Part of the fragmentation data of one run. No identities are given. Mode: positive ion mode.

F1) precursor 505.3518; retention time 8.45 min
95.0929 (49%) | 95.9147 (49%) | 107.0870 (67%) | 109.0641 (43%) | 109.1022 (47%) | 121.1044 (70%) | 122.1092 (49%) | 125.0999 (43%) | 135.1171 (85%) | 202.1187 (50%) | 209.1512 (41%) | 211.1512 (41%) | 301.1837 (55%) | 505.3470 (100%)

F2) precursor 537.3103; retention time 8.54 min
90.9780 (5%) | 113.0675 (3%) | 147.0637 (4%) | 147.0999 (4%) | 151.0757 (5%) | 271.2671 (4%) | 278.2429 (4%) | 299.1649 (4%) | 380.2864 (4%) | 397.3014 (3%) | 522.3428 (4%) | 528.3619 (5%) | 535.4003 (4%) | 537.3106 (100%)

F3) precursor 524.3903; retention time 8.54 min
75.0440 (20%) | 101.0613 (14%) | 107.0861 (20%) | 115.1113 (18%) | 123.0841 (14%) | 125.0957 (26%) | 173.1556 (21%) | 185.1318 (28%) | 197.0714 (15%) | 223.1607 (16%) | 432.2789 (14%) | 521.3970 (18%) | 522.3831 (17%) | 524.3925 (100%)

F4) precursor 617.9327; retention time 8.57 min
117.0959 (48%) | 124.9727 (68%) | 131.9548 (43%) | 139.1078 (51%) | 159.9677 (43%) | 177.1171 (44%) | 179.1442 (46%) | 235.1734 (52%) | 337.1096 (46%) | 467.5020 (46%) | 481.3618 (67%) | 601.8370 (46%) | 607.4389 (52%) | 615.4530 (100%)

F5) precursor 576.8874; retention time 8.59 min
89.0587 (14%) | 133.0847 (19%) | 144.0741 (12%) | 188.1016 (12%) | 210.1171 (12%) | 297.3148 (11%) | 298.1724 (12%) | 439.7488 (17%) | 565.3950 (19%) | 565.8972 (19%) | 573.9063 (34%) | 574.4084 (22%) | 574.9069 (20%) | 576.8859 (100%)

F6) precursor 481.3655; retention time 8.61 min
155.1048 (6%) | 161.1315 (6%) | 175.1553 (7%) | 185.1567 (6%) | 267.1186 (6%) | 313.2171 (7%) | 327.2289 (7%) | 393.2782 (6%) | 447.3816 (8%) | 461.3388 (8%) | 462.3387 (8%) | 463.3464 (8%) | 479.3542 (25%) | 481.3644 (100%)

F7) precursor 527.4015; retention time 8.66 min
89.0617 (61%) | 101.0614 (92%) | 169.0879 (61%) | 221.1636 (61%) | 223.1013 (65%) | 249.1455 (76%) | 254.1470 (67%) | 261.1607 (66%) | 313.2267 (62%) | 336.2524 (62%) | 384.2394 (69%) | 431.2670 (67%) | 511.4057 (72%) | 525.4035 (100%)

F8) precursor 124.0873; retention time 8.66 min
74.9086 (19%) | 124.0890 (100%)

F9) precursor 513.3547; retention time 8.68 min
81.0680 (11%) | 98.0591 (12%) | 123.0415 (22%) | 151.1126 (11%) | 163.1541 (11%) | 167.1060 (11%) | 182.1019 (12%) | 211.0934 (16%) | 294.1970 (12%) | 297.2187 (18%) | 339.2317 (13%) | 355.2472 (11%) | 510.5480 (12%) | 513.3582 (100%)

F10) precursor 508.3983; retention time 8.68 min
80.0242 (58%) | 95.0832 (100%) | 105.0695 (59%) | 109.1035 (58%) | 125.0981 (87%) | 125.1351 (56%) | 161.1398 (72%) | 204.9491 (57%) | 243.1614 (64%) | 418.9509 (59%) | 482.7681 (58%) | 501.3144 (61%) | 506.3485 (59%) | 508.3925 (84%)

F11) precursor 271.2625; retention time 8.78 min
99.1341 (42%) | 103.0738 (60%) | 125.1282 (39%) | 139.1066 (33%) | 184.8807 (29%) | 187.1745 (40%) | 193.0981 (43%) | 240.0578 (32%) | 243.2291 (95%) | 244.2356 (27%) | 261.2388 (35%) | 262.2476 (34%) | 269.1756 (39%) | 271.2642 (100%)

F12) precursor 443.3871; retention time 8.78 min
88.0776 (38%) | 111.1164 (37%) | 115.0781 (72%) | 149.1283 (38%) | 161.0985 (38%) | 161.1296 (42%) | 167.1469 (48%) | 175.1461 (39%) | 177.1682 (57%) | 228.1446 (38%) | 255.2111 (39%) | 390.7076 (38%) | 425.3786 (49%) | 443.3835 (100%)

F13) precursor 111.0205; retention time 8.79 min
100.0129 (100%)

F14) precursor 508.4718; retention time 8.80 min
96.0197 (50%) | 100.0447 (41%) | 130.1636 (44%) | 191.1802 (86%) | 220.2008 (47%) | 280.1994 (44%) | 298.2774 (100%) | 299.2887 (44%) | 354.8907 (44%) | 467.3383 (49%) | 490.8069 (62%) | 491.3647 (42%) | 506.3872 (43%) | 508.4784 (99%)

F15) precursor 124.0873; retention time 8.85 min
108.0427 (6%) | 124.0870 (100%)

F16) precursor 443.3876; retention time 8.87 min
95.0847 (58%) | 109.0686 (42%) | 113.0969 (49%) | 119.0875 (47%) | 123.0796 (42%) | 139.1075 (44%) | 143.1102 (47%) | 147.1165 (100%) | 149.1334 (69%) | 161.1320 (65%) | 203.1481 (45%) | 203.1834 (44%) | 300.2831 (49%) | 443.3829 (56%)

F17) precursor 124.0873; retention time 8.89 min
101.7079 (11%) | 124.0884 (100%)

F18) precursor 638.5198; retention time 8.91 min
97.0980 (22%) | 151.1491 (23%) | 171.1358 (61%) | 175.1462 (36%) | 195.0951 (28%) | 207.1404 (22%) | 209.1538 (21%) | 215.1387 (26%) | 227.1996 (100%) | 302.9143 (25%) | 562.4255 (22%) | 635.4564 (21%) | 636.4573 (31%) | 638.5185 (93%)

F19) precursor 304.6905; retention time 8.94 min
109.1012 (43%) | 113.0632 (41%) | 116.9753 (49%) | 139.9860 (100%) | 141.9805 (42%) | 142.9890 (45%) | 173.1418 (41%) | 225.1428 (52%) | 263.9068 (43%) | 285.2769 (40%) | 293.1835 (41%) | 294.1902 (47%) | 295.1861 (73%) | 303.1736 (45%)

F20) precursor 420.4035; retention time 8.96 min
85.0975 (85%) | 127.1493 (86%) | 147.0420 (37%) | 149.0246 (100%) | 151.0964 (79%) | 167.0323 (51%) | 181.1265 (41%) | 183.0956 (39%) | 185.1565 (42%) | 244.8433 (53%) | 325.2473 (44%) | 402.3715 (38%) | 404.3870 (42%) | 418.3327 (39%)

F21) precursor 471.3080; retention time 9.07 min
111.1206 (4%) | 119.0920 (4%) | 181.9837 (5%) | 228.7968 (4%) | 239.1748 (4%) | 429.3206 (3%) | 430.2026 (3%) | 432.3246 (4%) | 433.3503 (4%) | 451.3659 (3%) | 453.4039 (4%) | 461.6574 (3%) | 469.3774 (12%) | 471.3093 (100%)

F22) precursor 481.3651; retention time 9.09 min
164.1458 (14%) | 250.2418 (15%) | 251.2405 (14%) | 257.2264 (15%) | 365.2808 (60%) | 407.2947 (22%) | 408.2971 (16%) | 423.3252 (32%) | 424.3214 (19%) | 436.3657 (15%) | 441.3008 (55%) | 442.2929 (19%) | 479.3786 (21%) | 481.3661 (100%)

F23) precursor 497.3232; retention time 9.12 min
133.0806 (5%) | 179.1946 (5%) | 214.1629 (6%) | 374.2051 (5%) | 397.2975 (5%) | 408.3694 (6%) | 478.3311 (5%) | 479.3925 (7%) | 481.3706 (5%) | 492.2350 (5%) | 494.3543 (5%) | 494.5644 (7%) | 495.5672 (9%) | 497.3232 (100%)

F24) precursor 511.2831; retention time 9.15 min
99.0431 (13%) | 138.1224 (15%) | 142.9399 (100%) | 144.9509 (14%) | 160.9514 (17%) | 185.1864 (16%) | 193.1173 (17%) | 203.1853 (14%) | 211.1321 (21%) | 249.1644 (15%) | 397.2778 (14%) | 441.3031 (15%) | 494.4562 (14%) | 511.2825 (29%)

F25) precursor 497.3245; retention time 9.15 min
95.0836 (27%) | 101.0754 (31%) | 109.1034 (25%) | 137.0940 (31%) | 233.0927 (25%) | 235.2069 (28%) | 296.2632 (28%) | 313.0207 (29%) | 424.1954 (26%) | 456.3209 (36%) | 458.3402 (31%) | 494.5579 (25%) | 495.3747 (27%) | 497.3257 (100%)

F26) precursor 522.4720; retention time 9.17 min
113.1307 (36%) | 117.0959 (23%) | 171.1386 (26%) | 197.2229 (37%) | 239.1377 (22%) | 255.2682 (73%) | 313.3100 (24%) | 314.3111 (31%) | 371.3455 (33%) | 455.3358 (24%) | 505.4412 (100%) | 519.4071 (28%) | 520.3740 (23%) | 520.4180 (29%)

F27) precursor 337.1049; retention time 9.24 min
90.9781 (25%) | 93.0720 (17%) | 135.0026 (13%) | 151.0661 (17%) | 184.8863 (14%) | 190.8974 (22%) | 190.9908 (13%) | 226.9484 (12%) | 255.2386 (12%) | 271.1136 (11%) | 319.2808 (17%) | 320.2912 (16%) | 335.1798 (13%) | 337.1072 (100%)

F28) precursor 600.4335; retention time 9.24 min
114.8523 (49%) | 176.1370 (54%) | 189.2065 (45%) | 203.0920 (46%) | 215.1797 (49%) | 226.9544 (55%) | 261.1450 (100%) | 287.1978 (64%) | 307.2863 (46%) | 395.3619 (71%) | 414.3889 (62%) | 433.3837 (54%) | 487.3432 (50%) | 505.3505 (46%)

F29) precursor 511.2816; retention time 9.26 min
125.0307 (25%) | 142.9387 (100%) | 144.0349 (24%) | 157.1019 (24%) | 165.0949 (26%) | 167.0419 (22%) | 173.1266 (25%) | 188.0381 (26%) | 328.3746 (24%) | 361.6683 (26%) | 508.5737 (21%) | 509.3803 (44%) | 509.4365 (21%) | 511.2866 (73%)

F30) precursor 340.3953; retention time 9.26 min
110.0713 (6%) | 121.1030 (10%) | 156.9724 (7%) | 157.9877 (14%) | 185.1055 (5%) | 202.8599 (8%) | 214.1546 (6%) | 226.0002 (7%) | 265.1049 (3%) | 271.2578 (7%) | 294.3097 (10%) | 338.2097 (11%) | 340.3947 (100%)

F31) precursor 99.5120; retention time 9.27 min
97.0093 (82%) | 99.5122 (100%)

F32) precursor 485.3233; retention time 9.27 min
126.0977 (9%) | 184.8877 (11%) | 190.8729 (11%) | 207.1321 (9%) | 257.2245 (10%) | 257.2755 (10%) | 315.1774 (9%) | 327.2599 (13%) | 335.6626 (11%) | 441.3038 (11%) | 442.3066 (15%) | 443.2060 (11%) | 483.3955 (11%) | 485.3219 (100%)

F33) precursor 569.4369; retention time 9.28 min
155.1099 (21%) | 164.9211 (23%) | 179.0725 (21%) | 252.2778 (27%) | 265.2811 (20%) | 280.2714 (17%) | 325.8182 (20%) | 343.2294 (22%) | 504.4708 (25%) | 550.5057 (19%) | 552.4989 (18%) | 566.4880 (18%) | 566.6868 (18%) | 569.4401 (100%)

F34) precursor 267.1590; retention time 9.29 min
227.8689 (40%) | 249.1975 (45%) | 251.1802 (25%) | 267.1579 (100%)

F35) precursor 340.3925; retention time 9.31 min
82.9402 (9%) | 95.0579 (13%) | 125.1306 (9%) | 191.1859 (16%) | 219.1933 (7%) | 280.8257 (8%) | 291.1768 (8%) | 293.1340 (7%) | 296.1334 (7%) | 340.3950 (100%)

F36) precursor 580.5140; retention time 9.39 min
101.0975 (21%) | 127.1473 (33%) | 158.9661 (20%) | 164.9218 (24%) | 167.9036 (30%) | 171.1000 (24%) | 189.1299 (20%) | 297.2463 (21%) | 314.3149 (24%) | 411.1908 (21%) | 563.4931 (80%) | 564.4905 (33%) | 578.4932 (40%) | 580.5193 (100%)

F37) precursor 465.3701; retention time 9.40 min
110.1066 (4%) | 123.0379 (4%) | 125.0950 (4%) | 183.2115 (5%) | 189.1189 (5%) | 215.1271 (4%) | 297.2736 (4%) | 341.8383 (4%) | 350.8096 (4%) | 350.8692 (4%) | 392.8446 (4%) | 427.2638 (4%) | 451.8096 (5%) | 465.3695 (100%)

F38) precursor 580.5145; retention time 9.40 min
101.0974 (31%) | 117.0915 (60%) | 194.1578 (31%) | 224.1419 (36%) | 255.2681 (72%) | 256.2813 (32%) | 313.3087 (93%) | 314.3219 (36%) | 563.4899 (85%) | 564.4936 (64%) | 565.5004 (35%) | 578.4349 (38%) | 578.5063 (34%) | 580.5159 (100%)

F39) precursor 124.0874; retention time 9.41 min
105.9577 (14%) | 124.0870 (100%)

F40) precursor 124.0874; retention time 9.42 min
106.8498 (7%) | 124.0878 (100%)

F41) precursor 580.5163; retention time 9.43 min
111.0893 (52%) | 166.0899 (47%) | 173.1360 (56%) | 175.1332 (58%) | 213.0271 (51%) | 249.1740 (42%) | 255.2673 (76%) | 280.2679 (73%) | 287.1843 (40%) | 343.2344 (40%) | 562.5140 (75%) | 563.4881 (94%) | 564.5194 (68%) | 580.5106 (100%)

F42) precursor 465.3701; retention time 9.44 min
107.0842 (6%) | 132.0828 (7%) | 158.9637 (8%) | 244.8250 (6%) | 252.8732 (7%) | 278.8206 (6%) | 282.8148 (7%) | 284.8188 (8%) | 326.6726 (6%) | 420.2417 (7%) | 426.1798 (7%) | 447.3839 (8%) | 463.3554 (7%) | 465.3723 (100%)

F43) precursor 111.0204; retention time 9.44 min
78.9978 (35%) | 92.9474 (47%) | 98.0151 (30%) | 101.0075 (74%) | 106.0130 (84%) | 111.0243 (100%)

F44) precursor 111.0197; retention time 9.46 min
98.0092 (100%) | 107.0163 (95%) | 108.8648 (41%) | 108.8835 (33%) | 109.0251 (22%)

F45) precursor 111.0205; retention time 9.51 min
78.2556 (8%) | 100.5106 (100%) | 108.5185 (88%) | 109.5138 (81%)

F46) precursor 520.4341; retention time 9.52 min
80.9493 (26%) | 96.0898 (26%) | 147.1119 (23%) | 163.0701 (29%) | 190.9055 (56%) | 212.1168 (29%) | 242.2111 (100%) | 270.2474 (53%) | 271.2442 (33%) | 321.1873 (23%) | 322.2534 (28%) | 517.3976 (31%) | 517.4601 (25%) | 520.4316 (81%)

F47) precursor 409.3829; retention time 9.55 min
107.0836 (48%) | 109.1009 (55%) | 119.0833 (41%) | 135.1133 (41%) | 137.1335 (40%) | 151.1476 (46%) | 161.1315 (38%) | 163.1452 (41%) | 175.1446 (57%) | 177.1619 (42%) | 241.2014 (44%) | 249.9305 (42%) | 285.2554 (48%) | 409.3828 (100%)

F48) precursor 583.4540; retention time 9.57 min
111.0830 (16%) | 197.0829 (16%) | 221.1875 (16%) | 239.0951 (15%) | 294.1970 (15%) | 299.2926 (14%) | 308.2885 (20%) | 342.2908 (17%) | 545.5864 (16%) | 568.8893 (18%) | 580.5424 (27%) | 581.4340 (19%) | 581.4765 (27%) | 583.4550 (100%)

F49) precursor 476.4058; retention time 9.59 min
138.9064 (31%) | 153.0076 (39%) | 156.0148 (36%) | 163.0766 (52%) | 181.9491 (32%) | 193.0404 (25%) | 205.1170 (35%) | 209.1339 (31%) | 269.2271 (34%) | 297.2839 (36%) | 306.9415 (28%) | 433.3631 (28%) | 435.3767 (37%) | 476.4076 (100%)

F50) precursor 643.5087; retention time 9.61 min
117.0917 (5%) | 218.9197 (7%) | 234.0895 (6%) | 311.9596 (5%) | 323.2538 (6%) | 345.2025 (5%) | 445.0658 (5%) | 574.4844 (7%) | 575.4797 (5%) | 639.5079 (7%) | 640.5101 (5%) | 641.1479 (6%) | 641.4909 (12%) | 643.5113 (100%)

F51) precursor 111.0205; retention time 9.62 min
97.0100 (100%) | 97.0491 (40%) | 97.9718 (100%) | 100.0110 (65%) | 108.8918 (23%) | 109.0184 (92%)

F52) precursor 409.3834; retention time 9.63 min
107.0869 (18%) | 109.1029 (27%) | 119.0879 (26%) | 123.1167 (30%) | 133.0991 (26%) | 135.1228 (19%) | 177.1667 (18%) | 189.1574 (24%) | 205.1979 (20%) | 241.1993 (20%) | 257.2253 (18%) | 299.2733 (24%) | 325.2852 (32%) | 409.3857 (100%)

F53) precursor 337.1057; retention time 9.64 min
139.1150 (32%) | 162.9029 (22%) | 168.0325 (15%) | 189.1109 (15%) | 200.9532 (13%) | 225.0479 (16%) | 250.1668 (16%) | 257.2309 (25%) | 279.1561 (15%) | 321.2663 (19%) | 324.2234 (16%) | 335.1456 (18%) | 335.1784 (17%) | 337.1047 (100%)

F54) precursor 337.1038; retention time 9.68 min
80.9481 (25%) | 84.0847 (16%) | 93.0682 (26%) | 97.0648 (24%) | 141.0915 (25%) | 168.0390 (24%) | 172.9774 (25%) | 190.9139 (28%) | 251.9147 (20%) | 269.8744 (17%) | 270.8714 (12%) | 308.9089 (21%) | 335.1854 (28%) | 337.1016 (100%)

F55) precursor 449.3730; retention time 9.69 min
185.1162 (20%) | 196.8652 (23%) | 242.8414 (21%) | 245.0490 (25%) | 281.0390 (18%) | 335.0180 (17%) | 336.9566 (22%) | 338.1217 (29%) | 381.1907 (21%) | 407.3501 (20%) | 422.2695 (24%) | 447.2913 (19%) | 447.3575 (38%) | 449.3704 (100%)

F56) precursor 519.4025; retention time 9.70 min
80.9462 (17%) | 158.9335 (17%) | 158.9736 (17%) | 216.9272 (14%) | 217.1191 (13%) | 263.1613 (100%) | 264.1650 (38%) | 265.1718 (15%) | 268.8433 (16%) | 305.9772 (13%) | 351.2490 (16%) | 449.3705 (13%) | 516.4218 (13%) | 519.3989 (100%)

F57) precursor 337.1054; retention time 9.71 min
90.9781 (6%) | 128.9802 (5%) | 174.0037 (26%) | 225.1132 (20%) | 242.8474 (15%) | 245.0271 (20%) | 265.1402 (17%) | 294.9337 (14%) | 296.1367 (16%) | 319.2807 (15%) | 321.2588 (15%) | 335.1769 (14%) | 335.2107 (23%) | 337.1031 (100%)

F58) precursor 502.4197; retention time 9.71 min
89.0599 (14%) | 107.9696 (14%) | 151.0856 (13%) | 159.9727 (11%) | 167.9267 (13%) | 174.1322 (11%) | 199.1478 (10%) | 228.9593 (12%) | 239.2394 (13%) | 305.0391 (11%) | 312.2334 (11%) | 460.4495 (10%) | 499.4108 (12%) | 502.4246 (100%)

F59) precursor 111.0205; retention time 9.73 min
109.5150 (100%)

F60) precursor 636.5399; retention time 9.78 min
123.1217 (24%) | 147.1159 (25%) | 193.0872 (23%) | 227.2016 (100%) | 228.1992 (29%) | 243.2317 (24%) | 281.2479 (52%) | 363.2423 (25%) | 383.3724 (23%) | 384.3697 (32%) | 618.6268 (28%) | 633.4639 (38%) | 633.4970 (28%) | 636.5360 (47%)

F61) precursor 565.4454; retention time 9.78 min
101.0734 (26%) | 270.9923 (20%) | 278.2198 (17%) | 284.8140 (28%) | 294.2786 (19%) | 300.8213 (18%) | 352.7999 (46%) | 355.2818 (41%) | 397.2852 (27%) | 472.7477 (19%) | 494.7436 (18%) | 523.3022 (21%) | 563.4296 (43%) | 565.4426 (100%)

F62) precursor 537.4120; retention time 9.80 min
147.1217 (10%) | 176.9903 (10%) | 184.8891 (13%) | 270.2401 (20%) | 271.2426 (16%) | 272.2518 (10%) | 299.2754 (10%) | 328.8032 (9%) | 385.8665 (9%) | 487.8349 (10%) | 534.4456 (14%) | 534.5587 (10%) | 535.4525 (13%) | 537.4125 (100%)

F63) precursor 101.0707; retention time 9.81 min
100.0886 (50%) | 101.0710 (100%) | 101.1075 (47%)

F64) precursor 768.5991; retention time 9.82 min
89.0591 (13%) | 125.1333 (38%) | 133.0880 (14%) | 203.1827 (12%) | 207.2093 (11%) | 215.1781 (12%) | 221.1385 (11%) | 255.2087 (23%) | 256.2134 (13%) | 257.2237 (14%) | 311.2708 (19%) | 371.2279 (31%) | 381.3508 (28%) | 768.5960 (100%)

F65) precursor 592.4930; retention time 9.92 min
101.0774 (34%) | 125.1322 (50%) | 158.9636 (25%) | 195.1208 (48%) | 226.9506 (40%) | 252.8787 (51%) | 255.2124 (72%) | 259.2336 (51%) | 320.8669 (31%) | 381.3495 (100%) | 382.3528 (72%) | 388.8543 (41%) | 590.3928 (27%) | 590.7249 (30%)

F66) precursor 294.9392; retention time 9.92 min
90.9773 (25%) | 110.0399 (24%) | 158.9664 (100%) | 172.0869 (34%) | 179.0697 (25%) | 182.8940 (9%) | 183.0957 (5%) | 225.1102 (22%) | 226.9500 (81%) | 227.9527 (20%) | 229.0495 (7%) | 293.1815 (32%)

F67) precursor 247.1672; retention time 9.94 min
124.0871 (100%) | 125.0795 (15%) | 137.0895 (7%) | 148.0875 (14%) | 149.0838 (10%) | 193.1177 (12%) | 206.1312 (9%) | 207.1405 (16%) | 208.1489 (11%) | 231.1394 (13%) | 247.1635 (52%)

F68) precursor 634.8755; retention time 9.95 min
168.9175 (31%) | 171.0974 (34%) | 177.1251 (30%) | 184.0709 (26%) | 194.9980 (26%) | 226.9513 (100%) | 235.0547 (31%) | 239.1495 (56%) | 315.8728 (29%) | 362.9192 (46%) | 363.9324 (34%) | 381.3498 (29%) | 426.7381 (28%) | 430.9101 (35%)

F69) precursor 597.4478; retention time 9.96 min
155.0652 (22%) | 234.9358 (27%) | 255.7534 (22%) | 270.8747 (18%) | 277.9449 (24%) | 282.9385 (19%) | 310.9002 (17%) | 314.8455 (18%) | 366.0555 (21%) | 512.8367 (20%) | 527.7733 (26%) | 559.5914 (24%) | 570.8397 (20%) | 597.4489 (100%)

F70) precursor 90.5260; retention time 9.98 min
79.0184 (35%) | 87.0044 (11%) | 87.8632 (7%) | 88.0034 (15%) | 88.0234 (100%) | 88.0926 (7%) | 89.0036 (9%)

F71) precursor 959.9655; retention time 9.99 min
185.1485 (15%) | 331.2262 (19%) | 350.9845 (18%) | 356.1167 (17%) | 622.5589 (17%) | 673.5408 (15%) | 691.2332 (16%) | 825.9810 (19%) | 849.1606 (16%) | 876.0821 (16%) | 879.5100 (21%) | 952.7964 (24%) | 957.6319 (20%) | 959.9664 (100%)

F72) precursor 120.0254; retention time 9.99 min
84.9594 (100%) | 100.0167 (25%) | 102.0089 (15%) | 102.9686 (48%) | 106.0150 (15%) | 109.0183 (19%) | 111.0243 (19%) | 111.0389 (17%) | 112.0179 (20%) | 113.9698 (16%) | 114.9844 (16%) | 116.9540 (16%) | 118.0206 (20%) | 120.0238 (39%)

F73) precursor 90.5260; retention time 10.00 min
79.0168 (19%) | 79.0791 (8%) | 87.0029 (27%) | 88.0235 (100%) | 89.0036 (11%)

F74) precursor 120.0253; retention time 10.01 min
84.9593 (100%) | 85.0407 (8%) | 89.9626 (20%) | 96.0100 (6%) | 98.0209 (23%) | 101.0474 (19%) | 102.0129 (13%) | 102.9710 (32%) | 109.0453 (21%) | 113.9629 (62%) | 115.9606 (6%) | 117.0184 (19%) | 118.0119 (20%) | 120.0225 (52%)

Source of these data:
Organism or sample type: Homo sapiens
Instrument: maXis
Study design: Skin swabs from a single volunteer were collected at psoriasis lesions and at nearby healthy skin to compare skin metabolites. The design is a pilot observational comparison of lesional versus healthy skin, with blanks and empty swabs.
Clinical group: healthy
Material: skin swab
Method: C18 reverse phase, ESI positive, maXis
Extract: ethanol-water (1:1)
Study: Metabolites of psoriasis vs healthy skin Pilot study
